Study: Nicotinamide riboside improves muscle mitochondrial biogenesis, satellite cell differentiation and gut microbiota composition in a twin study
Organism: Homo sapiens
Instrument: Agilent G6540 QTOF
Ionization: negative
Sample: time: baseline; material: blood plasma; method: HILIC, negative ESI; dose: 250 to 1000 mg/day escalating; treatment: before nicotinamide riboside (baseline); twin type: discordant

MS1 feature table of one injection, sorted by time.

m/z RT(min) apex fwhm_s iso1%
468.992 7.59 9.4e2 10 -
422.998 7.61 9.2e2 10 -
292.988 7.61 8.0e2 11 -
162.839 7.62 9.5e2 10 -
396.991 7.63 1.1e3 24 -
356.998 7.63 9.3e2 7 -
458.990 7.63 7.9e2 12 -
296.997 7.64 9.1e2 12 -
614.994 7.64 8.7e2 10 -
464.998 7.64 8.3e2 10 -
482.996 7.64 8.0e2 20 -
590.995 7.64 8.0e2 24 -
711.006 7.64 8.0e2 7 -
386.994 7.65 8.5e2 7 -
522.997 7.65 8.5e2 44 -
582.998 7.65 8.3e2 46 -
577.003 7.66 8.2e2 9 -
418.996 7.67 8.8e2 20 -
318.988 7.68 1.1e3 9 -
554.999 7.68 8.6e2 31 -
516.997 7.68 8.4e2 28 -
268.987 7.69 1.0e3 20 -
440.997 7.71 9.2e2 37 -
450.996 7.72 8.4e2 6 -
368.992 7.72 8.3e2 18 -
354.999 7.73 8.6e2 6 -
426.988 7.74 8.2e2 32 -
549.003 7.74 8.1e2 11 -
350.993 7.76 1.0e3 31 -
677.000 7.76 8.0e2 18 -
501.000 7.77 9.4e2 13 -
470.992 7.77 8.8e2 7 -
374.992 7.78 1.1e3 10 -
466.997 7.78 8.8e2 10 -
370.997 7.78 8.0e2 14 -
488.993 7.79 8.5e2 31 -
469.001 7.79 8.0e2 7 -
531.001 7.79 8.0e2 12 -
314.991 7.80 1.2e3 6 -
438.998 7.80 1.0e3 19 -
376.991 7.80 1.0e3 40 -
379.001 7.81 8.6e2 10 -
604.997 7.81 8.3e2 45 -
306.998 7.82 8.2e2 12 -
563.000 7.82 8.0e2 19 -
600.998 7.83 9.7e2 18 -
455.001 7.83 9.2e2 13 -
300.993 7.83 8.7e2 9 -
436.998 7.83 8.3e2 9 -
498.997 7.83 8.2e2 42 -
358.996 7.84 1.2e3 35 -
392.996 7.84 8.6e2 6 -
450.991 7.85 9.0e2 19 -
492.994 7.85 9.0e2 17 -
354.991 7.85 8.0e2 10 -
514.998 7.86 8.8e2 26 -
382.996 7.86 8.3e2 26 -
643.004 7.87 9.2e2 10 -
390.997 7.87 8.7e2 22 -
342.988 7.89 1.2e3 5 -
644.999 7.89 8.6e2 4 -
598.996 7.89 8.5e2 13 -
503.000 7.90 8.9e2 9 -
432.994 7.90 8.3e2 23 -
661.000 7.90 7.9e2 9 -
306.993 7.91 8.3e2 7 -
336.859 7.92 1.3e3 2 -
634.999 7.92 8.7e2 46 -
566.996 7.93 8.9e2 9 -
575.001 7.93 8.8e2 7 -
388.994 7.93 8.5e2 34 -
463.000 7.94 9.1e2 9 -
569.006 7.94 8.1e2 4 -
268.986 7.96 1.1e3 18 -
695.002 7.96 8.7e2 7 -
472.998 7.97 9.8e2 20 -
322.993 7.97 9.0e2 10 -
617.003 7.97 7.9e2 5 -
620.991 7.98 8.3e2 12 -
682.995 7.98 8.2e2 21 -
480.996 7.99 8.3e2 18 -
324.995 8.00 9.9e2 6 -
296.993 8.01 8.4e2 9 -
392.986 8.02 9.5e2 7 -
642.996 8.02 8.5e2 6 -
663.001 8.02 8.0e2 3 -
294.983 8.03 1.2e3 7 -
340.998 8.03 9.1e2 24 -
422.997 8.03 8.1e2 17 -
500.992 8.03 8.1e2 13 -
346.997 8.03 8.0e2 4 -
384.997 8.04 8.8e2 6 -
825.000 8.04 8.8e2 6 -
587.005 8.06 8.2e2 6 -
416.997 8.07 7.9e2 12 -
538.830 8.11 9.9e2 4 -
450.994 8.12 8.3e2 10 -
294.985 8.15 8.5e2 2 -
505.001 8.19 7.9e2 21 -
392.995 8.20 8.4e2 4 -
350.991 8.22 8.8e2 17 -
314.989 8.22 8.5e2 9 -
435.000 8.22 8.3e2 7 -
478.994 8.22 8.2e2 6 -
368.990 8.23 8.3e2 5 -
636.999 8.24 8.7e2 17 -
562.998 8.24 8.3e2 19 -
472.996 8.25 8.2e2 17 -
418.995 8.25 8.1e2 4 -
326.991 8.26 1.2e3 18 -
162.839 8.26 8.5e2 15 -
324.992 8.30 9.6e2 32 -
386.992 8.30 9.4e2 28 -
488.995 8.31 8.1e2 17 -
356.993 8.33 9.6e2 17 -
314.990 8.33 8.9e2 28 -
134.865 8.34 1.0e3 31 -
454.998 8.34 8.3e2 16 -
486.995 8.34 8.3e2 7 -
274.994 8.34 7.9e2 15 -
456.993 8.36 8.2e2 23 -
430.996 8.36 8.1e2 9 -
420.994 8.37 9.3e2 19 -
341.004 8.37 9.3e2 5 -
494.993 8.37 8.5e2 17 -
454.993 8.38 9.4e2 7 -
673.000 8.38 8.4e2 10 -
492.996 8.38 8.1e2 21 -
390.998 8.40 1.0e3 45 -
256.986 8.40 8.9e2 6 -
544.997 8.42 1.0e3 8 -
440.996 8.45 9.1e2 13 -
332.998 8.45 8.9e2 37 -
294.986 8.45 8.8e2 8 -
406.994 8.45 8.1e2 3 -
473.002 8.46 8.7e2 9 -
350.992 8.47 8.9e2 5 -
318.986 8.48 9.8e2 21 -
490.994 8.48 8.5e2 16 -
432.995 8.49 1.0e3 9 -
422.996 8.49 8.2e2 24 -
455.003 8.50 9.7e2 4 -
635.001 8.50 8.3e2 16 -
564.996 8.51 9.3e2 17 -
450.992 8.51 8.8e2 19 -
386.991 8.52 9.6e2 12 -
640.993 8.53 1.1e3 5 -
478.997 8.54 8.1e2 17 -
376.988 8.56 8.4e2 21 -
350.992 8.58 1.0e3 4 -
604.999 8.58 9.1e2 15 -
484.996 8.59 8.2e2 23 -
614.991 8.60 8.3e2 10 -
572.995 8.60 8.1e2 18 -
340.994 8.61 8.4e2 11 -
342.985 8.61 8.0e2 6 -
276.993 8.62 1.2e3 9 -
338.993 8.62 1.1e3 6 -
472.997 8.63 1.1e3 13 -
420.993 8.63 8.1e2 10 -
268.986 8.66 1.2e3 40 -
522.998 8.66 8.1e2 34 -
318.986 8.68 1.1e3 7 -
438.997 8.68 8.8e2 33 -
324.994 8.68 7.9e2 12 -
244.987 8.70 9.5e2 6 -
292.988 8.70 8.6e2 24 -
490.995 8.73 9.8e2 24 -
618.998 8.73 8.8e2 12 -
294.983 8.74 1.1e3 10 -
528.998 8.74 8.3e2 23 -
307.000 8.75 1.1e3 4 -
488.994 8.75 8.6e2 10 -
226.994 8.76 8.8e2 29 -
318.984 8.77 1.2e3 6 -
470.996 8.77 9.0e2 18 -
605.002 8.77 8.8e2 8 -
677.000 8.77 8.0e2 26 -
468.993 8.78 8.4e2 22 -
264.992 8.79 1.2e3 61 -
374.991 8.79 1.1e3 35 -
418.994 8.79 8.5e2 20 -
400.998 8.79 8.1e2 5 -
324.992 8.80 9.8e2 8 -
506.997 8.80 8.8e2 46 -
482.990 8.82 9.8e2 6 -
504.996 8.83 9.4e2 14 -
386.992 8.83 8.6e2 14 -
574.992 8.84 8.3e2 5 -
244.989 8.84 8.2e2 4 -
466.998 8.84 8.2e2 13 -
464.997 8.86 9.4e2 13 -
326.990 8.87 1.2e3 36 -
274.995 8.87 1.0e3 13 -
406.993 8.87 8.8e2 19 -
548.997 8.89 8.0e2 21 -
584.999 8.90 9.5e2 39 -
583.000 8.90 8.7e2 14 -
410.991 8.90 8.0e2 9 -
452.996 8.91 9.8e2 20 -
344.985 8.91 9.5e2 12 -
450.991 8.92 8.2e2 6 -
563.000 8.92 8.2e2 39 -
789.001 8.92 8.1e2 4 -
414.996 8.94 9.5e2 18 -
484.996 8.94 8.1e2 6 -
218.989 8.95 1.1e3 8 -
522.999 8.95 8.1e2 6 -
566.994 8.95 8.0e2 4 -
418.989 8.96 8.5e2 15 -
244.988 8.99 1.1e3 12 -
300.992 8.99 9.1e2 17 -
613.002 8.99 8.3e2 7 -
663.001 8.99 8.3e2 29 -
525.000 9.00 8.6e2 13 -
508.995 9.01 8.1e2 18 -
471.002 9.02 1.1e3 8 -
456.997 9.02 8.6e2 7 -
376.993 9.03 1.2e3 27 -
423.003 9.03 1.0e3 7 -
344.990 9.03 8.9e2 26 -
262.993 9.03 8.8e2 7 -
696.998 9.04 9.0e2 36 -
384.992 9.04 8.9e2 5 -
602.992 9.04 8.1e2 15 -
566.999 9.04 8.0e2 6 -
372.996 9.05 9.7e2 13 -
532.996 9.06 9.2e2 14 -
637.005 9.06 8.2e2 9 -
434.990 9.07 9.3e2 5 -
552.993 9.08 1.2e3 4 -
388.995 9.08 8.3e2 11 -
318.985 9.09 9.4e2 38 -
430.996 9.09 8.1e2 12 -
367.003 9.09 8.0e2 4 -
465.003 9.10 9.3e2 6 -
699.000 9.10 9.0e2 9 -
226.996 9.11 9.2e2 10 -
470.993 9.11 8.6e2 10 -
356.995 9.13 1.2e3 50 -
314.994 9.13 8.5e2 10 -
228.992 9.13 8.3e2 21 -
472.998 9.14 8.3e2 20 -
326.991 9.15 1.1e3 21 -
586.996 9.15 8.2e2 25 -
582.998 9.16 8.6e2 13 -
572.997 9.16 8.6e2 17 -
528.991 9.17 1.0e3 10 -
454.998 9.17 8.0e2 26 -
504.997 9.21 9.2e2 14 -
368.988 9.22 9.1e2 7 -
420.999 9.23 8.6e2 8 -
550.995 9.24 8.6e2 13 -
434.991 9.24 8.2e2 9 -
500.995 9.25 8.2e2 15 -
695.002 9.25 7.9e2 17 -
294.986 9.26 9.8e2 14 -
522.997 9.26 9.6e2 18 -
552.997 9.26 8.1e2 7 -
602.993 9.27 1.0e3 5 -
468.993 9.28 8.1e2 6 -
306.998 9.29 1.0e3 18 -
390.995 9.30 9.9e2 20 -
338.994 9.31 1.0e3 20 -
474.996 9.31 9.6e2 18 -
350.993 9.31 9.2e2 23 -
338.989 9.32 9.1e2 6 -
382.997 9.32 8.8e2 15 -
374.987 9.34 1.2e3 6 -
631.003 9.34 8.4e2 14 -
524.997 9.34 8.1e2 5 -
452.995 9.34 8.0e2 15 -
465.000 9.34 8.0e2 15 -
314.991 9.36 1.2e3 21 -
418.995 9.36 8.8e2 6 -
300.992 9.36 8.3e2 14 -
691.005 9.36 8.0e2 4 -
400.991 9.37 8.7e2 23 -
625.002 9.37 8.0e2 22 -
468.994 9.38 1.1e3 12 -
334.997 9.38 9.6e2 9 -
497.000 9.38 8.0e2 4 -
532.994 9.39 8.7e2 8 -
356.999 9.39 8.0e2 3 -
440.996 9.40 9.5e2 26 -
627.001 9.41 9.2e2 9 -
362.990 9.41 8.3e2 11 -
390.998 9.42 8.9e2 4 -
268.988 9.43 8.4e2 6 -
226.995 9.44 9.9e2 25 -
324.993 9.44 9.8e2 34 -
394.989 9.46 8.1e2 7 -
581.002 9.47 8.3e2 12 -
398.997 9.47 8.2e2 7 -
348.994 9.47 8.2e2 4 -
374.992 9.48 1.1e3 17 -
498.999 9.49 8.8e2 7 -
412.999 9.49 8.4e2 7 -
406.995 9.50 9.6e2 37 -
482.994 9.50 9.0e2 22 -
466.997 9.51 8.6e2 18 -
418.992 9.51 8.4e2 4 -
462.999 9.51 8.2e2 26 -
318.984 9.52 9.3e2 4 -
676.998 9.54 8.6e2 12 -
268.986 9.56 1.2e3 32 -
340.996 9.56 1.0e3 10 -
180.989 9.56 8.3e2 17 -
390.999 9.58 1.0e3 13 -
440.994 9.58 8.9e2 34 -
438.996 9.58 8.1e2 26 -
504.996 9.60 9.1e2 24 -
350.994 9.60 9.0e2 26 -
622.996 9.61 9.1e2 6 -
486.998 9.61 8.4e2 19 -
262.993 9.62 8.3e2 7 -
503.000 9.62 8.2e2 3 -
663.002 9.63 9.4e2 34 -
654.994 9.63 8.2e2 4 -
344.985 9.64 9.1e2 9 -
505.004 9.64 8.8e2 6 -
666.998 9.64 8.2e2 7 -
464.999 9.65 9.5e2 26 -
531.000 9.65 8.2e2 5 -
472.998 9.66 8.5e2 19 -
186.104 9.68 1.1e3 4 -
452.997 9.68 9.6e2 30 -
564.996 9.68 8.0e2 3 -
456.993 9.69 1.0e3 12 -
432.996 9.70 9.1e2 13 -
454.999 9.71 8.6e2 35 -
384.997 9.71 8.4e2 10 -
318.984 9.71 8.3e2 9 -
572.996 9.72 8.4e2 4 -
568.998 9.72 8.4e2 61 -
316.987 9.72 8.0e2 6 -
240.991 9.76 9.0e2 9 -
338.992 9.76 8.8e2 20 -
390.996 9.76 8.4e2 7 -
572.996 9.77 8.2e2 19 -
536.994 9.78 8.8e2 7 -
374.990 9.79 1.1e3 11 -
498.995 9.80 8.5e2 9 -
330.998 9.80 8.0e2 4 -
394.992 9.81 8.9e2 10 -
346.996 9.82 8.4e2 4 -
584.991 9.82 8.0e2 14 -
296.998 9.84 8.8e2 10 -
370.996 9.85 9.3e2 4 -
522.999 9.85 9.2e2 37 -
648.995 9.85 8.8e2 12 -
380.995 9.87 8.8e2 12 -
408.991 9.87 8.7e2 50 -
632.993 9.87 8.5e2 16 -
302.989 9.87 8.0e2 10 -
422.997 9.88 9.1e2 21 -
398.994 9.88 8.2e2 29 -
314.989 9.89 9.8e2 11 -
524.997 9.89 8.9e2 18 -
356.990 9.90 1.0e3 6 -
839.004 9.90 9.4e2 10 -
741.008 9.90 8.1e2 13 -
374.989 9.91 8.8e2 12 -
336.987 9.93 8.1e2 4 -
486.995 9.94 9.2e2 29 -
300.991 9.96 8.5e2 34 -
300.995 9.97 8.9e2 14 -
498.997 9.97 8.8e2 20 -
332.997 9.98 8.7e2 11 -
370.997 9.99 9.4e2 3 -
312.993 9.99 8.4e2 11 -
400.992 10.00 9.1e2 20 -
434.993 10.00 9.0e2 27 -
334.994 10.01 8.6e2 15 -
581.002 10.01 8.1e2 12 -
482.995 10.01 8.0e2 22 -
1033.989 10.03 1.2e3 17 -
306.998 10.03 8.1e2 6 -
598.993 10.08 8.3e2 5 -
450.993 10.09 1.0e3 12 -
320.995 10.09 8.8e2 7 -
350.997 10.10 8.7e2 6 -
542.994 10.10 8.0e2 5 -
244.985 10.11 1.2e3 4 -
488.998 10.11 8.1e2 28 -
374.990 10.12 1.1e3 41 -
408.993 10.12 1.0e3 40 -
268.987 10.12 9.5e2 36 -
554.996 10.12 9.4e2 29 -
587.002 10.12 8.5e2 18 -
473.004 10.13 9.5e2 4 -
226.995 10.13 8.4e2 3 -
356.995 10.14 9.7e2 14 -
350.990 10.15 9.5e2 18 -
440.997 10.15 8.5e2 6 -
326.990 10.16 1.2e3 21 -
324.992 10.16 9.3e2 45 -
406.995 10.16 9.3e2 15 -
585.002 10.16 9.0e2 18 -
404.998 10.17 1.1e3 7 -
